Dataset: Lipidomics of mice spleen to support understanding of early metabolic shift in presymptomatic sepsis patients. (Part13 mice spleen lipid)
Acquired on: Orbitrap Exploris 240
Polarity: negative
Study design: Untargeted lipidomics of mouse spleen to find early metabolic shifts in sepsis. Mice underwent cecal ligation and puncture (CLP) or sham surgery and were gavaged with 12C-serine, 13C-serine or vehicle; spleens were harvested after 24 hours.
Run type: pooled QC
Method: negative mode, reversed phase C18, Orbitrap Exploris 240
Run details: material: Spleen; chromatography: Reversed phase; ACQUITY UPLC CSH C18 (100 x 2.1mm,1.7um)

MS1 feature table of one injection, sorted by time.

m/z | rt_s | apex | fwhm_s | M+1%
921.564 | 454 | 3.9e5 | 10 | -
864.165 | 454 | 3.9e5 | 14 | -
953.123 | 454 | 1.4e6 | 10 | 96
744.562 | 454 | 1.3e6 | 7 | 51
962.081 | 454 | 1.1e6 | 9 | -
964.079 | 454 | 5.3e5 | 9 | 59
655.067 | 454 | 4.1e5 | 7 | -
855.133 | 455 | 4.3e5 | 11 | -
657.066 | 455 | 3.3e5 | 3 | -
732.103 | 455 | 2.9e5 | 5 | -
853.134 | 456 | 4.6e5 | 9 | -
794.530 | 456 | 2.7e5 | 10 | -
871.551 | 456 | 9.2e5 | 11 | 38
968.174 | 456 | 6.8e5 | 7 | 94
963.079 | 456 | 6.2e5 | 10 | -
931.152 | 456 | 4.9e5 | 9 | -
834.565 | 456 | 3.1e5 | 8 | -
685.151 | 457 | 1.3e6 | 8 | 56
932.517 | 457 | 1.2e6 | 9 | -
878.120 | 457 | 7.4e5 | 6 | -
879.119 | 458 | 7.5e5 | 6 | 40
792.532 | 458 | 7.2e5 | 8 | -
877.119 | 458 | 7.2e5 | 5 | -
373.045 | 458 | 4.1e5 | 11 | -
971.171 | 458 | 2.7e5 | 5 | -
870.547 | 458 | 2.0e6 | 10 | -
445.085 | 459 | 1.5e6 | 7 | 42
847.087 | 459 | 9.8e5 | 8 | 62
857.119 | 459 | 7.4e5 | 7 | 68
967.174 | 459 | 6.9e5 | 7 | -
933.522 | 459 | 5.8e5 | 9 | -
1000.504 | 459 | 5.4e5 | 11 | 58
938.534 | 459 | 5.4e5 | 9 | 43
854.522 | 459 | 4.2e5 | 9 | 55
951.490 | 459 | 3.2e5 | 8 | 80
871.183 | 460 | 2.8e6 | 6 | -
757.191 | 460 | 2.4e6 | 6 | 72
505.051 | 460 | 1.9e6 | 7 | 41
836.543 | 460 | 1.8e6 | 8 | 49
829.194 | 460 | 1.4e6 | 8 | -
952.095 | 460 | 1.1e6 | 8 | -
641.106 | 460 | 1.0e6 | 8 | 64
900.120 | 460 | 7.6e5 | 6 | 53
828.197 | 460 | 4.2e5 | 6 | -
793.534 | 460 | 3.6e5 | 10 | -
924.139 | 460 | 3.5e5 | 8 | 76
1014.090 | 460 | 2.7e5 | 6 | -
923.139 | 460 | 3.6e5 | 8 | -
819.549 | 460 | 3.0e5 | 10 | 63
860.519 | 461 | 2.9e5 | 9 | -
820.188 | 462 | 2.3e6 | 7 | 64
830.194 | 462 | 1.1e6 | 7 | 77
916.166 | 462 | 4.7e5 | 7 | 76
884.053 | 462 | 1.6e6 | 7 | 67
877.159 | 462 | 1.5e6 | 7 | 33
882.055 | 462 | 1.4e6 | 7 | 77
953.090 | 462 | 6.4e5 | 5 | 88
942.068 | 462 | 4.9e5 | 8 | 73
890.090 | 462 | 4.4e5 | 8 | 72
688.492 | 464 | 3.3e5 | 9 | -
219.845 | 464 | 3.5e5 | 13 | -
493.242 | 464 | 3.3e5 | 18 | -
970.094 | 464 | 3.0e5 | 15 | 74
256.955 | 465 | 5.9e5 | 16 | -
210.950 | 466 | 6.5e5 | 16 | -
968.099 | 466 | 5.6e5 | 12 | 60
966.104 | 466 | 4.9e5 | 12 | 90
978.131 | 466 | 3.0e5 | 19 | -
299.002 | 466 | 2.8e5 | 15 | -
958.063 | 466 | 2.6e5 | 13 | -
854.061 | 468 | 1.4e6 | 8 | 59
977.132 | 468 | 2.8e5 | 14 | -
844.032 | 469 | 3.1e5 | 7 | 80
862.092 | 469 | 1.8e6 | 8 | 66
852.063 | 469 | 1.2e6 | 8 | 71
872.119 | 469 | 8.1e5 | 7 | 52
896.188 | 470 | 1.0e6 | 8 | -
924.075 | 470 | 1.0e6 | 8 | -
934.102 | 470 | 8.9e5 | 8 | 55
923.077 | 470 | 8.3e5 | 8 | -
940.161 | 470 | 8.3e5 | 8 | -
941.159 | 470 | 7.9e5 | 8 | 60
1028.049 | 470 | 5.1e5 | 8 | 72
912.074 | 470 | 2.8e5 | 8 | 67
932.101 | 471 | 1.2e6 | 8 | -
897.187 | 471 | 1.1e6 | 8 | -
903.154 | 471 | 1.0e6 | 8 | -
905.153 | 471 | 7.3e5 | 8 | 54
931.133 | 471 | 6.9e5 | 10 | -
847.165 | 471 | 6.3e5 | 9 | 36
803.105 | 471 | 2.7e6 | 10 | 76
1007.148 | 471 | 1.8e6 | 10 | 82
898.189 | 471 | 1.1e6 | 8 | 53
815.176 | 471 | 9.2e5 | 8 | 82
1011.129 | 471 | 7.2e5 | 8 | 55
929.132 | 471 | 6.2e5 | 8 | 79
926.075 | 471 | 4.2e5 | 9 | -
820.153 | 471 | 3.1e5 | 9 | -
960.052 | 471 | 3.0e5 | 7 | 75
922.075 | 472 | 9.2e5 | 8 | -
956.149 | 472 | 4.0e5 | 8 | 94
814.539 | 472 | 3.4e5 | 8 | 64
892.171 | 472 | 3.1e5 | 8 | -
936.452 | 472 | 2.9e5 | 10 | 52
206.973 | 473 | 2.7e6 | 18 | -
878.591 | 473 | 1.2e6 | 10 | 55
863.163 | 473 | 1.2e6 | 17 | 85
1010.141 | 473 | 9.9e5 | 8 | -
806.495 | 473 | 8.5e5 | 8 | 48
904.155 | 473 | 8.0e5 | 8 | -
1038.077 | 473 | 5.7e5 | 7 | 88
896.562 | 473 | 5.5e5 | 10 | 54
868.465 | 473 | 4.8e5 | 9 | 48
221.025 | 473 | 3.9e5 | 20 | -
958.533 | 473 | 3.1e5 | 10 | 64
764.544 | 475 | 7.9e5 | 5 | 47
773.533 | 475 | 3.4e5 | 10 | 51
1050.153 | 476 | 2.3e6 | 6 | 83
897.149 | 477 | 9.2e5 | 14 | -
967.172 | 477 | 5.6e5 | 17 | -
1100.133 | 477 | 3.5e5 | 4 | -
993.201 | 477 | 2.7e5 | 3 | 57
1027.156 | 478 | 4.4e5 | 10 | -
877.125 | 479 | 8.0e5 | 11 | 71
1028.157 | 479 | 5.1e5 | 5 | -
896.152 | 479 | 1.9e6 | 15 | -
1043.177 | 479 | 8.3e5 | 10 | -
1064.229 | 479 | 6.7e5 | 11 | -
969.169 | 479 | 5.3e5 | 19 | -
898.151 | 479 | 5.0e5 | 5 | -
1057.044 | 479 | 4.3e5 | 5 | 73
1076.114 | 479 | 3.2e5 | 4 | -
790.539 | 480 | 6.9e5 | 6 | -
982.226 | 480 | 5.7e5 | 7 | -
837.585 | 480 | 4.5e5 | 3 | -
317.072 | 480 | 1.3e6 | 7 | -
241.063 | 480 | 1.2e6 | 8 | -
1044.177 | 480 | 9.3e5 | 7 | 100
1054.114 | 480 | 7.4e5 | 6 | -
1078.112 | 480 | 6.8e5 | 6 | -
996.125 | 480 | 6.4e5 | 11 | -
1092.103 | 480 | 4.9e5 | 18 | -
1085.126 | 480 | 4.1e5 | 8 | -
1019.221 | 481 | 2.1e6 | 9 | 83
976.234 | 481 | 1.2e6 | 8 | -
986.213 | 481 | 9.8e5 | 8 | -
985.213 | 481 | 8.5e5 | 8 | -
999.124 | 481 | 6.5e5 | 8 | -
1072.179 | 481 | 6.4e5 | 9 | 91
866.161 | 481 | 5.7e5 | 15 | -
300.044 | 481 | 4.5e5 | 5 | -
1063.119 | 481 | 3.1e5 | 5 | -
1031.093 | 482 | 2.8e6 | 12 | -
669.119 | 482 | 2.7e6 | 8 | -
729.178 | 482 | 1.4e6 | 10 | -
1079.113 | 482 | 1.1e6 | 7 | 56
1006.153 | 482 | 1.1e6 | 9 | -
1005.151 | 482 | 1.1e6 | 10 | -
987.211 | 482 | 1.0e6 | 6 | 75
1045.114 | 482 | 8.6e5 | 18 | -
836.581 | 482 | 8.2e5 | 8 | -
237.813 | 482 | 8.0e5 | 8 | -
238.063 | 482 | 7.0e5 | 8 | -
1012.229 | 482 | 6.3e5 | 6 | -
1035.154 | 482 | 5.5e5 | 8 | 90
741.160 | 482 | 2.5e6 | 7 | -
304.914 | 482 | 9.4e5 | 14 | -
787.165 | 482 | 8.7e5 | 6 | 64
1077.113 | 482 | 8.4e5 | 7 | -
1053.116 | 482 | 8.2e5 | 6 | -
879.125 | 482 | 5.7e5 | 10 | -
243.053 | 482 | 5.5e5 | 5 | -
237.805 | 482 | 4.5e5 | 7 | -
1014.233 | 482 | 4.0e5 | 6 | -
238.562 | 482 | 3.5e5 | 8 | -
372.901 | 482 | 2.8e5 | 7 | -
203.087 | 483 | 2.6e6 | 12 | -
299.044 | 483 | 2.6e6 | 8 | -
670.120 | 483 | 2.1e6 | 7 | 65
952.133 | 483 | 1.9e6 | 4 | -
742.161 | 483 | 1.9e6 | 6 | -
242.056 | 483 | 9.2e5 | 8 | -
1048.119 | 483 | 8.6e5 | 6 | -
655.159 | 483 | 7.4e5 | 8 | -
995.124 | 483 | 7.0e5 | 10 | -
997.123 | 483 | 6.7e5 | 12 | -
1093.104 | 483 | 6.5e5 | 5 | -
238.312 | 483 | 6.4e5 | 8 | -
656.159 | 483 | 5.9e5 | 10 | -
1090.106 | 483 | 5.8e5 | 11 | -
238.055 | 483 | 5.2e5 | 5 | -
597.079 | 483 | 4.9e5 | 3 | -
238.305 | 483 | 4.7e5 | 7 | -
970.166 | 483 | 3.6e5 | 8 | -
227.495 | 483 | 3.1e5 | 9 | -
1030.093 | 484 | 2.7e6 | 13 | -
1051.122 | 484 | 1.3e6 | 6 | -
1049.118 | 484 | 1.2e6 | 10 | -
937.181 | 484 | 1.1e6 | 8 | -
939.172 | 484 | 1.1e6 | 12 | 64
938.182 | 484 | 1.1e6 | 8 | -
1047.117 | 484 | 7.5e5 | 8 | -
933.224 | 484 | 5.2e5 | 6 | -
201.071 | 484 | 4.9e5 | 15 | -
1055.108 | 484 | 4.1e5 | 6 | -
242.943 | 484 | 3.6e5 | 3 | -
203.074 | 484 | 1.3e6 | 13 | -
203.082 | 484 | 1.1e6 | 14 | -
731.176 | 484 | 7.7e5 | 14 | -
832.511 | 484 | 7.3e5 | 12 | -
1071.179 | 484 | 7.0e5 | 11 | -
288.936 | 484 | 3.9e5 | 10 | -
1034.156 | 485 | 5.2e5 | 8 | -
1067.117 | 485 | 4.5e5 | 10 | -
1063.229 | 486 | 5.8e5 | 11 | -
595.098 | 486 | 3.8e5 | 5 | -
894.484 | 486 | 3.7e5 | 6 | -
887.565 | 487 | 8.3e5 | 8 | 66
714.147 | 487 | 4.6e5 | 11 | -
732.174 | 487 | 3.9e5 | 8 | -
744.051 | 488 | 1.9e6 | 8 | 73
861.182 | 488 | 1.2e6 | 10 | 60
656.087 | 488 | 8.9e5 | 6 | -
674.097 | 488 | 5.1e5 | 8 | -
653.086 | 488 | 2.5e6 | 8 | -
671.098 | 488 | 2.2e6 | 8 | 60
654.087 | 488 | 1.8e6 | 7 | -
812.127 | 488 | 8.7e5 | 8 | 77
805.196 | 488 | 7.0e5 | 13 | -
595.123 | 488 | 6.2e5 | 17 | -
655.088 | 490 | 1.6e6 | 8 | -
900.180 | 490 | 1.1e6 | 12 | 86
744.026 | 490 | 5.2e5 | 9 | -
796.598 | 490 | 4.6e5 | 7 | -
794.143 | 490 | 1.6e6 | 8 | 42
811.128 | 490 | 1.0e6 | 8 | -
859.184 | 490 | 8.0e5 | 12 | 85
865.593 | 490 | 5.3e5 | 8 | -
862.598 | 491 | 9.2e5 | 10 | -
928.074 | 491 | 4.8e5 | 7 | -
887.112 | 491 | 2.6e5 | 3 | -
916.111 | 492 | 3.2e5 | 6 | -
982.089 | 492 | 3.5e5 | 7 | 89
782.494 | 492 | 3.2e5 | 6 | -
854.592 | 493 | 1.0e6 | 10 | 52
892.172 | 493 | 8.6e5 | 10 | -
930.114 | 493 | 4.1e5 | 6 | 67
874.161 | 493 | 2.7e6 | 14 | -
829.579 | 493 | 1.4e6 | 13 | 31
863.600 | 493 | 4.8e5 | 10 | -
1164.106 | 493 | 4.0e5 | 8 | 105
968.087 | 493 | 3.3e5 | 6 | -
917.110 | 493 | 3.0e5 | 4 | -
960.053 | 494 | 5.2e5 | 6 | 80
713.145 | 494 | 4.6e5 | 16 | -
959.058 | 494 | 3.4e5 | 7 | -
1059.042 | 494 | 3.1e5 | 8 | -
791.545 | 494 | 2.9e5 | 7 | -
970.083 | 494 | 2.9e5 | 5 | -
790.559 | 495 | 3.5e5 | 11 | -
896.560 | 495 | 2.9e5 | 6 | -
1102.133 | 495 | 2.7e5 | 6 | -
875.158 | 495 | 1.4e6 | 16 | 49
882.192 | 495 | 1.1e6 | 9 | 54
1055.043 | 495 | 5.6e5 | 8 | 96
1145.093 | 495 | 5.6e5 | 9 | 107
1101.050 | 495 | 4.1e5 | 7 | 104
1163.106 | 495 | 3.9e5 | 6 | -
810.566 | 496 | 1.3e6 | 9 | 51
1057.043 | 496 | 6.6e5 | 9 | 62
958.055 | 496 | 3.8e5 | 7 | -
1046.113 | 496 | 3.0e5 | 24 | -
373.045 | 496 | 2.9e5 | 7 | -
525.079 | 496 | 2.8e5 | 8 | -
757.191 | 497 | 9.1e5 | 7 | 63
876.469 | 497 | 6.6e5 | 8 | 49
1132.134 | 497 | 6.1e5 | 10 | 104
944.456 | 497 | 4.0e5 | 8 | -
595.098 | 498 | 1.0e6 | 8 | -
814.500 | 498 | 1.0e6 | 10 | 58
445.084 | 498 | 7.7e5 | 8 | 44
596.100 | 498 | 6.7e5 | 8 | -
1131.133 | 498 | 4.9e5 | 8 | -
597.099 | 498 | 4.8e5 | 9 | 43
882.487 | 498 | 3.7e5 | 8 | -
1085.128 | 499 | 1.4e6 | 9 | 92
902.114 | 499 | 9.0e5 | 8 | 51
820.189 | 499 | 8.1e5 | 7 | 63
878.122 | 499 | 6.1e5 | 10 | -
1090.111 | 499 | 3.6e5 | 18 | 73
892.085 | 499 | 1.2e6 | 8 | 62
793.169 | 499 | 1.1e6 | 6 | 79
967.174 | 499 | 6.1e5 | 10 | 80
879.123 | 499 | 5.6e5 | 10 | 62
884.053 | 499 | 3.4e5 | 8 | 61
829.193 | 499 | 2.9e5 | 6 | 73
1005.165 | 500 | 4.9e5 | 8 | 86
882.056 | 500 | 2.7e5 | 8 | 72
1083.157 | 500 | 2.6e5 | 29 | -
1053.153 | 501 | 8.8e5 | 13 | 58
877.120 | 501 | 6.5e5 | 12 | -
803.104 | 501 | 7.8e5 | 10 | 72
843.167 | 501 | 3.7e5 | 7 | -
845.165 | 502 | 2.7e5 | 7 | 42
929.132 | 503 | 1.0e6 | 9 | 91
1007.149 | 503 | 1.2e6 | 10 | 77
992.072 | 503 | 8.0e5 | 9 | 91
963.122 | 503 | 7.4e5 | 9 | 84
956.152 | 503 | 4.1e5 | 7 | 93
982.043 | 504 | 5.8e5 | 8 | 84
933.128 | 505 | 7.1e5 | 6 | 60
817.157 | 506 | 1.7e6 | 13 | 77
727.108 | 506 | 8.7e5 | 11 | 74
952.052 | 506 | 2.9e5 | 14 | 71
812.544 | 507 | 1.2e6 | 10 | 53
803.197 | 507 | 8.6e5 | 29 | 75
836.541 | 508 | 4.1e5 | 10 | 54
840.575 | 508 | 3.8e5 | 10 | 53
740.523 | 508 | 2.1e6 | 11 | 49
790.537 | 508 | 5.1e5 | 10 | 62
1067.117 | 510 | 2.8e5 | 9 | 74
855.132 | 510 | 2.7e5 | 14 | 69
953.122 | 511 | 2.1e6 | 10 | 87
935.116 | 511 | 5.2e5 | 15 | 84
1052.042 | 511 | 3.0e5 | 9 | 103
981.117 | 511 | 3.0e5 | 9 | 75
1097.086 | 512 | 1.1e6 | 9 | 85
863.162 | 512 | 1.0e6 | 9 | 69
1118.010 | 512 | 4.8e5 | 9 | 65
1105.982 | 512 | 4.8e5 | 17 | 83
1116.012 | 512 | 4.1e5 | 10 | 94
879.207 | 512 | 3.4e5 | 15 | -
853.134 | 512 | 2.8e5 | 14 | -
1072.172 | 512 | 2.7e5 | 9 | 92
1107.980 | 512 | 6.9e5 | 18 | 75
762.565 | 512 | 3.2e5 | 24 | -
1044.011 | 512 | 2.9e5 | 16 | 75
1027.161 | 513 | 4.1e5 | 9 | 67
1026.164 | 514 | 3.4e5 | 9 | -
812.581 | 520 | 2.7e6 | 10 | 51
1023.092 | 520 | 5.0e5 | 17 | 79
863.074 | 520 | 2.6e5 | 18 | 86
937.182 | 522 | 4.7e5 | 9 | 80
968.086 | 522 | 4.1e5 | 11 | 84
567.088 | 522 | 7.5e5 | 10 | 49
1028.068 | 522 | 6.8e5 | 11 | 65
521.082 | 522 | 4.9e5 | 11 | 53
951.167 | 522 | 4.2e5 | 11 | 50
844.168 | 522 | 2.9e5 | 15 | -
1018.037 | 523 | 3.7e5 | 9 | 74
242.943 | 523 | 3.1e5 | 52 | -
1016.036 | 523 | 2.7e5 | 10 | 84
745.138 | 524 | 1.9e6 | 13 | 50
947.181 | 524 | 1.6e6 | 12 | -
1007.146 | 524 | 9.2e5 | 17 | 89
748.528 | 524 | 8.5e5 | 10 | 46
950.176 | 524 | 6.3e5 | 12 | -
801.126 | 524 | 6.1e5 | 12 | 79
1126.209 | 524 | 2.7e5 | 9 | -
833.189 | 524 | 1.1e6 | 11 | 71
1026.072 | 524 | 7.2e5 | 11 | 84
843.167 | 524 | 4.5e5 | 14 | -
1037.094 | 524 | 3.5e5 | 13 | 76
896.187 | 526 | 5.3e5 | 11 | 76
948.182 | 526 | 1.3e6 | 12 | -
869.165 | 526 | 9.8e5 | 10 | 74
879.195 | 527 | 7.0e5 | 11 | 76
815.177 | 527 | 3.3e5 | 11 | 80
891.176 | 528 | 4.4e5 | 13 | -
892.176 | 528 | 4.3e5 | 14 | -
341.049 | 528 | 2.6e5 | 38 | -
778.560 | 529 | 4.0e5 | 10 | 41
766.537 | 530 | 3.1e5 | 9 | 40
816.576 | 530 | 3.0e5 | 11 | 46
913.581 | 531 | 4.8e5 | 9 | 51
906.584 | 531 | 3.5e5 | 11 | 67
764.523 | 532 | 5.2e5 | 11 | 52
219.845 | 532 | 4.7e5 | 42 | -
221.842 | 532 | 3.3e5 | 40 | -
740.523 | 533 | 5.4e5 | 11 | 47
1258.997 | 534 | 3.3e5 | 10 | 91
1268.026 | 534 | 4.8e5 | 11 | 68
1199.120 | 534 | 3.6e5 | 11 | -
929.132 | 535 | 6.5e5 | 9 | 82
774.544 | 535 | 4.1e5 | 9 | -
1201.120 | 535 | 3.5e5 | 11 | -
1266.029 | 535 | 3.5e5 | 11 | 109
1122.105 | 535 | 2.6e5 | 10 | -
803.105 | 536 | 1.2e6 | 8 | 76
1148.125 | 536 | 4.7e5 | 9 | 92
1135.131 | 536 | 4.4e5 | 8 | -
1257.997 | 536 | 3.7e5 | 10 | -
893.155 | 537 | 2.3e6 | 9 | 82
1247.103 | 537 | 5.9e5 | 11 | 106
967.178 | 537 | 4.0e5 | 15 | 91
1123.104 | 537 | 3.1e5 | 9 | 77
997.082 | 537 | 1.1e6 | 14 | -
1200.121 | 537 | 3.8e5 | 10 | -
1446.032 | 537 | 3.4e5 | 7 | 95
1121.104 | 537 | 2.8e5 | 8 | -
